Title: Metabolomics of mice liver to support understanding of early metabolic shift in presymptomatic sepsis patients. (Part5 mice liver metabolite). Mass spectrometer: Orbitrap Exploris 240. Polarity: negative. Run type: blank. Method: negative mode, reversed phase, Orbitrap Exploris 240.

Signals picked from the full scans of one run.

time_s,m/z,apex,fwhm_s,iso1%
661,333.864,2.9e4,6,-
661,131.944,2.9e4,8,-
661,394.818,2.8e4,6,-
661,249.906,2.7e4,3,-
661,234.932,2.5e4,4,-
661,312.836,7.3e4,8,-
661,271.228,5.0e4,5,-
661,284.878,3.5e4,10,-
661,225.890,2.9e4,3,-
661,606.788,2.4e4,12,-
662,747.692,5.4e4,66,-
662,327.831,4.0e4,58,-
662,290.890,3.5e4,19,-
662,477.778,2.5e4,7,-
663,204.897,2.7e4,9,-
663,101.981,3.9e4,19,-
663,165.894,3.3e4,10,-
664,216.870,4.7e4,97,-
664,483.792,3.7e4,6,-
664,178.904,3.3e4,29,-
665,464.163,4.4e4,6,-
665,190.923,3.3e4,5,-
665,224.909,3.2e4,9,-
665,166.994,3.0e4,3,-
665,187.873,2.8e4,6,-
665,128.871,2.5e4,8,-
665,261.900,2.2e4,5,-
665,262.858,6.0e4,22,-
665,561.864,6.0e4,8,-
665,500.784,5.3e4,11,-
665,162.934,4.7e4,26,-
665,251.915,4.6e4,80,-
665,89.941,4.5e4,28,-
665,201.867,4.1e4,9,-
665,597.790,3.8e4,7,-
665,218.868,3.6e4,9,-
665,482.811,3.5e4,20,-
665,466.796,2.7e4,7,-
666,181.907,4.1e4,57,-
666,519.778,3.9e4,45,-
